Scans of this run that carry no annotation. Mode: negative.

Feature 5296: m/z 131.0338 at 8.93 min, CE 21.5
56.9710(7)
64.9202(6)
85.0645(20)
87.0437(40)
99.9186(6)
99.9241(39)
113.0233(9)
113.9249(100)
131.0337(27)

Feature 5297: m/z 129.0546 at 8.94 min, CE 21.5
57.9045(38)
64.9108(29)
85.0280(78)
99.9244(100)
101.0227(46)
129.0547(52)

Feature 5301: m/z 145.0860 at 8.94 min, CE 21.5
68.9682(30)
83.0488(3)
99.9245(6)
100.9322(65)
101.0596(5)
101.9324(8)
115.9194(100)
116.9194(10)
116.9271(6)

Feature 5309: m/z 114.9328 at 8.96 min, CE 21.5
68.9943(17)
97.9299(9)
99.9244(76)
114.9327(100)

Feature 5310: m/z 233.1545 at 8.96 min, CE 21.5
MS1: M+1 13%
83.0484(1)
97.0640(1)
111.0078(1)
155.8726(1)
159.0655(2)
188.9421(1)
233.1542(100)

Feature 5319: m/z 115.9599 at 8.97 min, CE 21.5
99.9244(100)
115.9617(5)

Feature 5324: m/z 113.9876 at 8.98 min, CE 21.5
68.9943(100)
69.9976(92)
97.9299(26)
113.9877(18)

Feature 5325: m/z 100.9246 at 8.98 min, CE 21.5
57.0328(2)
83.9294(2)
100.9246(100)

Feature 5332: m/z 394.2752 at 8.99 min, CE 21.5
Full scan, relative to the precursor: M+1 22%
51.3566(1)
70.5282(2)
70.5324(7)
166.0578(1)
201.7372(1)
333.1681(1)
394.2749(100)

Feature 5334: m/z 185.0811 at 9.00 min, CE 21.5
69.8956(13)
69.8997(42)
82.8657(5)
123.0802(5)
125.0959(14)
138.8902(6)
139.8881(6)
140.8988(66)
141.0911(63)
156.8937(100)
185.0811(48)

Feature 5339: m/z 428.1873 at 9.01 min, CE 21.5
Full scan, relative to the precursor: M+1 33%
80.8823(5)
83.9297(6)
99.9244(56)
100.9321(13)
115.9194(35)
134.0723(5)
144.9223(47)
265.7152(5)
368.3333(6)
383.1895(100)
410.8010(6)

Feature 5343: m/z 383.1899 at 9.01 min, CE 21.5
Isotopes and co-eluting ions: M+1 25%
116.9275(5)
338.1299(2)
383.1891(100)

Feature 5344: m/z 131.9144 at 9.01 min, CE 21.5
99.9243(7)
100.9322(6)
115.9194(100)

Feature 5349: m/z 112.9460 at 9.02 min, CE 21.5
68.9943(100)

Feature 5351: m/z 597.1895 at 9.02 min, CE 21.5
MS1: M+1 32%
88.0707(11)
100.9321(16)
108.9259(10)
112.9841(12)
115.9197(51)
158.9747(100)
193.8539(10)
236.0758(10)
377.7969(11)
545.8887(11)

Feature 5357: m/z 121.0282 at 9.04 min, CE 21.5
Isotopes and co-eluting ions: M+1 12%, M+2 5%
70.1682(8)
70.1725(11)
94.0286(7)
95.1476(2)
121.0282(100)

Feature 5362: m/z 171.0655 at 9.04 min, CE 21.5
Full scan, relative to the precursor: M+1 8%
109.0648(12)
112.0220(8)
115.9196(12)
127.0751(100)
127.1118(16)
148.8099(9)
171.0655(39)

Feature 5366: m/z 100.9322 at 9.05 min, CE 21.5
99.9244(35)
100.9023(1)
100.9246(37)
100.9322(100)
100.9656(1)
101.0229(1)

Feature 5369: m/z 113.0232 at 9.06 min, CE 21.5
68.9943(100)

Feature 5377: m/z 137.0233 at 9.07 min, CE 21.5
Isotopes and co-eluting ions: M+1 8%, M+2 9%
93.0332(81)
137.0237(100)

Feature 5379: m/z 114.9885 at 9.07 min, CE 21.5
68.9943(18)
97.9299(11)
99.9244(100)

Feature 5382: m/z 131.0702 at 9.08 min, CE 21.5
85.0643(20)
87.0437(65)
99.9244(55)
106.1439(8)
113.0232(9)
113.9249(100)
123.9642(7)
131.0698(49)

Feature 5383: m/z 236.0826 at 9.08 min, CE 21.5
70.9851(74)
91.9300(22)
103.9187(33)
174.0092(27)
176.0243(77)
178.0402(100)
202.0359(13)
204.0616(15)
236.0839(23)

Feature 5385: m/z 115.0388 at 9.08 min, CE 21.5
68.9943(18)
97.9301(10)
99.9243(100)

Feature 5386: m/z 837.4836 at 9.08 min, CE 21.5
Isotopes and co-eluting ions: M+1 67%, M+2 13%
81.0795(1)
82.9618(2)
83.0709(2)
93.0567(6)
129.8538(2)
206.9370(2)
274.1507(2)
296.2818(2)
541.2789(2)
649.7381(2)
837.4825(100)

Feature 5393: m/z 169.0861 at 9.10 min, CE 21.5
57.9224(4)
71.0486(9)
75.9509(4)
97.0645(12)
125.0590(7)
125.0960(100)
126.0987(4)
169.0863(39)

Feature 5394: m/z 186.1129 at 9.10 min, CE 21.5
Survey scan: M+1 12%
71.0527(12)
81.1064(2)
99.9241(4)
101.9846(2)
125.0959(57)
139.8880(4)
141.9038(4)
142.8970(6)
158.8922(13)
186.1126(100)

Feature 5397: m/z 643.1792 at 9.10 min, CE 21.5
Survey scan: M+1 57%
82.0218(4)
100.9323(16)
115.9193(50)
158.9744(100)
314.9700(5)
322.3911(5)
341.1105(4)
345.7779(6)
638.6694(5)

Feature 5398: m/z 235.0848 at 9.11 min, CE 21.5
90.9318(96)
103.9190(27)
106.9266(29)
145.0155(100)
146.9586(46)
147.9848(38)
178.0400(27)
209.0842(32)

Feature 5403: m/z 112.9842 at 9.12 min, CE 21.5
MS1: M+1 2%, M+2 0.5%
68.9943(100)
112.9843(9)

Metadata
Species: Solanum lycopersicum
MS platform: Thermo Q Exactive Plus Orbitrap
Preparation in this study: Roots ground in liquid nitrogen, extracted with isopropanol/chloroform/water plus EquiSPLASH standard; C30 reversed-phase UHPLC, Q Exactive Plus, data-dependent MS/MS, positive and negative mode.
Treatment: control (no waterlogging)
Material: roots
Method: C30 reversed phase, negative mode
Extract: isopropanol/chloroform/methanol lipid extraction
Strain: Moneymaker
Study: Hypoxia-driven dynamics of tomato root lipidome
